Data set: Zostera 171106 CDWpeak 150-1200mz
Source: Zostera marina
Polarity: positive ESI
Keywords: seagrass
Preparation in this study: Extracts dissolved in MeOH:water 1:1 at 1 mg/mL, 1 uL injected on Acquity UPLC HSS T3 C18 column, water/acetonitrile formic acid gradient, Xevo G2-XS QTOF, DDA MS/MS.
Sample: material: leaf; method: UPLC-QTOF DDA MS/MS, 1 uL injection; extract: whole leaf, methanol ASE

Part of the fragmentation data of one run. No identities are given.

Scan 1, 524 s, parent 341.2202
1) 301.0761;999
2) 302.0787;110
3) 240.2339;61

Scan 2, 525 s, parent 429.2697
1) 311.2940;999
2) 309.2788;236
3) 312.2981;191
4) 429.2699;42
5) 396.2931;39
6) 310.2969;33

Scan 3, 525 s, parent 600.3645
1) 165.0881;999
2) 221.1569;924
3) 197.1326;590
4) 157.0979;538
5) 221.1437;526
6) 209.1372;495
7) 203.1461;479
8) 223.1453;402
9) 211.1466;400
10) 273.1793;371
11) 227.1421;360
12) 171.1168;344
13) 175.1490;342
14) 185.1286;332
15) 352.2429;321
16) 159.1152;320
17) 166.0920;319
18) 261.1669;305
19) 233.1264;300
20) 195.1178;287
21) 169.1005;284
22) 299.1924;284
23) 187.1475;282
24) 160.0834;274
25) 312.2052;274
26) 509.3620;274
27) 161.1319;271
28) 271.1696;271
29) 247.1522;260
30) 278.1730;237
31) 155.0831;234
32) 181.1033;234
33) 265.1944;234
34) 183.1140;226
35) 234.1574;224
36) 191.1454;224

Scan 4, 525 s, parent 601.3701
1) 221.1538;999
2) 209.1312;491
3) 165.0879;462
4) 601.3788;379
5) 223.1483;325
6) 173.1288;313
7) 199.1445;201
8) 157.1005;188
9) 212.1572;188
10) 167.1074;186
11) 158.1035;180
12) 198.1281;177
13) 255.1780;177
14) 171.1104;141
15) 440.3148;139
16) 213.1652;137
17) 183.1183;137
18) 233.1616;134
19) 197.1289;129
20) 203.1452;127
21) 201.1208;122
22) 171.1175;122
23) 265.1989;120
24) 582.4078;120
25) 275.1806;119
26) 185.1284;116
27) 273.1821;115
28) 405.6505;115
29) 163.1062;114
30) 210.1328;114
31) 260.1617;114
32) 545.2099;114
33) 195.1258;112
34) 187.1472;107
35) 249.1615;106
36) 175.1441;106

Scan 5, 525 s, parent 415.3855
1) 396.4209;999
2) 374.3060;389
3) 397.4236;302
4) 375.3112;169
5) 378.4079;78
6) 297.2798;52
7) 366.4076;49
8) 366.4240;45
9) 398.4335;39
10) 352.3985;34
11) 398.4189;32
12) 184.0762;32
13) 379.4101;30

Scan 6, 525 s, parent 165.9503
1) 165.9823;999
2) 165.0708;126
3) 165.1309;45
4) 166.0718;30
5) 166.1198;28
6) 165.0487;14
7) 165.0911;13
8) 166.0817;13
9) 166.0997;11
10) 166.1628;11
11) 165.1434;9
12) 165.1555;8
13) 166.0295;7

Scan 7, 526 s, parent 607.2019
1) 547.2355;999
2) 579.2627;785
3) 548.2396;272
4) 519.2407;267
5) 580.2647;254
6) 520.2451;72
7) 549.2418;58

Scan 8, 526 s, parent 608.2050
1) 547.2354;999
2) 579.2608;821
3) 548.2384;352
4) 519.2398;314
5) 580.2695;274
6) 520.2482;105
7) 549.2476;79
8) 581.2805;52
9) 589.2502;34

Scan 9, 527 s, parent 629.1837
1) 553.2224;999
2) 554.2272;358
3) 555.2348;72
4) 525.2267;54
5) 526.2249;35

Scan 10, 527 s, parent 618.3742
1) 225.1500;999
2) 287.2057;667
3) 352.2496;659
4) 169.0981;616
5) 160.0882;597
6) 287.1945;579
7) 181.1240;574
8) 525.3593;574
9) 299.2076;568
10) 251.1825;550
11) 171.1165;544
12) 163.1042;532
13) 221.1488;473
14) 173.1285;469
15) 197.1318;443
16) 234.1615;424
17) 165.0930;401
18) 339.2445;401
19) 310.3137;389
20) 179.1404;383
21) 187.1401;383
22) 274.2031;383
23) 538.3760;383
24) 185.1264;365
25) 245.8504;365
26) 313.2200;365
27) 312.2059;353
28) 191.1404;341
29) 223.1455;335
30) 309.3113;335

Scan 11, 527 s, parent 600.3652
1) 171.1161;999
2) 255.1747;907
3) 209.1320;877
4) 197.1351;867
5) 159.1149;862
6) 221.1561;830
7) 173.1340;764
8) 211.1551;666
9) 233.1510;602
10) 167.1052;573
11) 157.1005;541
12) 158.1069;517
13) 195.1136;496
14) 203.1414;480
15) 223.1429;472
16) 165.0906;411
17) 175.1089;404
18) 184.1233;404
19) 211.1431;392
20) 237.1642;392
21) 207.1171;390
22) 185.1321;370
23) 221.1290;343
24) 181.1151;333
25) 161.0964;331
26) 247.1481;328
27) 318.2039;301
28) 213.1653;291
29) 170.1086;289
30) 263.1837;272
31) 295.2004;267
32) 183.1125;264
33) 199.1429;263
34) 274.1889;260
35) 377.2488;260
36) 213.1273;257

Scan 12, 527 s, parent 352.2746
1) 335.2964;999
2) 336.2976;292
3) 317.2885;179
4) 254.8667;155
5) 263.2373;147
6) 245.2210;124
7) 317.2757;91
8) 311.2439;84
9) 295.8930;78
10) 337.2785;68
11) 272.8818;63
12) 175.1463;61
13) 273.8771;58
14) 272.8701;55
15) 237.1872;53
16) 311.1325;49
17) 191.1400;48
18) 183.0554;44
19) 263.2060;44
20) 315.1931;43
21) 165.1242;42
22) 165.1670;42
23) 267.1825;42
24) 311.1142;40
25) 311.2086;40
26) 311.2269;40
27) 312.2720;40
